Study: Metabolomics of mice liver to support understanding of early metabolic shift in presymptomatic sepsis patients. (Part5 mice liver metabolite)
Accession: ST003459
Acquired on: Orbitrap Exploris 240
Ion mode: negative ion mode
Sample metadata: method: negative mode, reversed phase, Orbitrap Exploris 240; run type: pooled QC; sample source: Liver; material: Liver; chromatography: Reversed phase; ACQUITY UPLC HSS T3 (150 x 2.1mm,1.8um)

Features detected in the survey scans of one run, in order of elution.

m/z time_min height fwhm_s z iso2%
303.145 7.36 7.5e4 4 - -
231.124 7.37 2.4e5 3 - -
299.026 7.37 2.0e5 3 1 -
112.989 7.37 4.3e4 5 - -
255.124 7.37 3.7e4 5 - -
524.165 7.38 1.5e5 3 - -
357.196 7.38 1.0e5 3 - -
389.182 7.38 4.6e4 4 - -
255.062 7.39 1.4e5 3 - -
371.255 7.39 9.1e4 3 - -
199.098 7.39 4.3e4 5 - -
625.430 7.40 2.7e5 3 1 -
385.961 7.40 2.5e5 3 1 -
671.436 7.40 1.9e5 3 1 -
224.027 7.40 1.8e5 3 - -
225.025 7.40 1.3e5 3 - -
241.073 7.40 9.2e4 3 - -
661.407 7.40 8.7e4 3 - -
688.426 7.40 7.0e4 2 - -
225.008 7.40 5.2e4 5 - -
102.934 7.40 4.9e4 18 - -
242.038 7.40 4.8e4 2 - -
375.933 7.40 4.4e4 3 - -
185.082 7.41 1.2e5 3 - -
434.233 7.41 9.8e4 3 - -
739.423 7.41 9.0e4 3 - -
388.228 7.41 4.6e4 3 - -
502.221 7.41 4.3e4 3 - -
548.276 7.42 2.3e5 3 1 -
523.254 7.42 9.9e4 2 - -
210.077 7.44 7.7e4 3 - -
251.129 7.45 5.6e4 3 - -
243.171 7.45 5.2e4 3 - -
313.112 7.46 4.0e4 3 - -
416.277 7.47 2.1e5 3 - -
370.271 7.47 1.1e5 3 - -
406.248 7.47 3.9e4 2 - -
403.197 7.48 5.1e4 4 - -
165.979 7.49 2.5e5 3 - -
159.103 7.49 6.1e4 3 - -
168.103 7.51 8.2e4 2 - -
512.269 7.53 7.0e4 3 - -
289.166 7.53 4.1e4 2 - -
269.085 7.54 5.4e4 3 - -
317.161 7.54 3.7e4 3 - -
185.118 7.55 9.2e4 3 - -
294.065 7.55 6.7e4 3 - -
190.949 7.55 6.0e4 3 - -
188.951 7.56 7.2e4 3 - -
144.962 7.56 4.6e4 3 - -
84.991 7.57 3.7e4 46 - -
417.213 7.58 9.1e4 3 - -
134.987 7.59 1.9e5 3 - -
345.155 7.59 1.1e5 2 - -
152.035 7.59 7.9e4 3 - -
287.150 7.59 6.8e4 3 - -
209.085 7.60 3.8e4 3 - -
159.103 7.61 5.3e4 3 - -
225.113 7.62 7.3e4 3 - -
221.082 7.64 9.9e4 3 - -
251.096 7.64 5.2e4 3 - -
399.977 7.64 5.1e4 3 - -
325.167 7.67 4.1e4 5 - -
127.870 7.68 2.4e5 9 - -
431.229 7.68 2.3e5 3 1 -
413.191 7.68 6.4e4 3 - -
147.947 7.68 5.5e4 49 - -
329.086 7.70 1.3e5 3 - -
223.902 7.70 4.0e4 12 - -
387.099 7.72 2.2e5 3 - -
199.134 7.72 1.7e5 3 - -
249.113 7.72 1.2e5 4 - -
173.118 7.72 8.5e4 4 - -
442.167 7.72 5.1e4 19 - -
298.047 7.73 1.9e5 3 - -
405.942 7.73 1.2e5 5 - -
223.028 7.73 1.1e5 3 - -
299.044 7.73 1.1e5 3 - -
315.058 7.73 1.1e5 3 - -
462.878 7.73 1.0e5 86 - -
227.129 7.73 8.8e4 3 - -
404.946 7.73 8.6e4 3 - -
426.952 7.73 7.7e4 3 - -
411.979 7.73 6.8e4 5 - -
281.027 7.75 1.5e5 3 - -
429.051 7.75 8.6e4 5 - -
440.041 7.75 6.5e4 3 - -
416.207 7.76 9.9e4 3 - -
348.220 7.76 7.2e4 2 - -
327.164 7.76 3.9e4 4 - -
385.163 7.77 4.7e4 7 - -
174.926 7.77 4.2e4 52 - -
329.234 7.77 3.9e4 5 - -
452.923 7.78 5.2e4 49 - -
459.980 7.79 2.0e5 3 - -
253.145 7.79 1.0e5 3 - -
384.935 7.79 6.1e4 64 - -
754.740 7.79 5.5e4 70 - -
384.861 7.80 8.1e4 63 - -
102.934 7.80 6.4e4 24 - -
211.134 7.80 3.8e4 7 - -
197.963 7.81 1.3e5 63 - -
152.978 7.81 4.9e4 44 - -
363.925 7.82 1.9e5 3 - -
370.003 7.82 1.7e5 3 - -
365.922 7.82 1.6e5 3 - -
427.989 7.82 1.5e5 3 - -
377.947 7.82 1.1e5 3 - -
321.982 7.82 1.0e5 3 - -
194.924 7.82 5.0e4 36 - -
756.741 7.82 3.7e4 24 - -
679.704 7.82 3.7e4 12 - -
451.970 7.83 2.6e5 3 1 -
371.958 7.83 1.7e5 3 - -
355.029 7.83 1.5e5 3 - -
447.980 7.83 1.2e5 3 - -
400.972 7.83 1.2e5 3 - -
484.915 7.83 9.6e4 3 - -
239.060 7.83 7.8e4 3 - -
223.028 7.83 6.4e4 3 - -
433.965 7.83 6.0e4 3 - -
327.906 7.83 4.0e4 70 - -
212.911 7.84 8.2e4 7 - -
83.931 7.84 4.7e4 20 - -
229.145 7.86 1.2e5 3 - -
362.941 7.86 6.2e4 42 - -
616.768 7.86 3.7e4 12 - -
426.829 7.87 3.7e4 41 - -
396.891 7.88 9.0e4 77 - -
316.948 7.89 1.1e5 80 - -
223.901 7.89 6.2e4 11 - -
191.932 7.89 4.5e4 63 - -
190.933 7.89 4.1e4 3 - -
404.846 7.90 1.5e5 75 - -
315.182 7.90 1.2e5 3 - -
598.854 7.90 5.0e4 76 - -
488.238 7.91 2.5e5 3 - -
654.804 7.91 3.8e4 29 - -
341.179 7.91 3.7e4 4 - -
608.809 7.92 1.1e5 80 - -
102.933 7.92 6.2e4 7 - -
532.789 7.92 3.7e4 27 - -
542.822 7.93 8.0e4 78 - -
610.810 7.93 5.2e4 38 - -
530.792 7.95 3.9e4 54 - -
418.041 7.96 1.1e5 3 - -
223.134 7.96 7.2e4 3 - -
556.720 7.96 3.7e4 28 - -
428.070 7.98 2.4e5 3 - -
438.098 7.98 1.8e5 3 - -
239.067 7.98 1.1e5 4 - -
407.169 7.98 8.4e4 3 - -
470.838 7.98 7.7e4 50 - -
271.929 7.98 7.5e4 66 - -
180.067 7.98 6.6e4 3 - -
316.801 7.98 5.8e4 33 - -
297.925 7.98 4.6e4 19 - -
474.781 7.98 3.8e4 70 - -
309.857 7.99 4.1e4 53 - -
435.206 8.00 1.1e5 3 - -
464.879 8.00 3.9e4 32 - -
744.784 8.00 3.8e4 38 - -
219.951 8.01 1.0e5 13 - -
223.901 8.01 9.5e4 15 - -
175.962 8.01 5.5e4 37 - -
165.844 8.01 5.0e4 51 - -
195.139 8.02 8.4e4 3 - -
198.932 8.02 4.6e4 67 - -
309.173 8.02 4.0e4 12 - -
624.755 8.02 3.9e4 49 - -
331.249 8.03 2.5e5 3 - -
473.996 8.03 1.6e5 7 1 -
530.866 8.03 6.9e4 44 - -
102.934 8.03 6.7e4 9 - -
129.976 8.04 1.0e5 83 - -
316.875 8.04 9.1e4 76 - -
488.829 8.04 7.2e4 63 - -
463.967 8.04 6.2e4 6 - -
429.988 8.05 2.0e5 3 - -
243.160 8.05 1.8e5 3 - -
419.959 8.05 1.5e5 3 - -
194.082 8.05 7.4e4 3 - -
324.881 8.06 5.2e4 66 - -
526.851 8.07 5.0e4 60 - -
126.874 8.07 3.8e4 47 - -
592.837 8.08 6.6e4 69 - -
540.822 8.10 2.1e5 78 1 -
601.323 8.10 9.3e4 3 - -
271.893 8.10 6.7e4 23 - -
487.994 8.10 5.5e4 7 - -
660.168 8.10 4.8e4 3 - -
250.884 8.10 4.5e4 51 - -
344.038 8.11 1.6e5 3 - -
382.012 8.11 1.1e5 3 - -
325.907 8.11 4.6e4 46 - -
346.054 8.12 1.2e5 3 - -
227.165 8.12 1.2e5 3 - -
334.010 8.12 1.2e5 3 - -
688.752 8.12 5.9e4 50 - -
338.023 8.12 4.7e4 3 - -
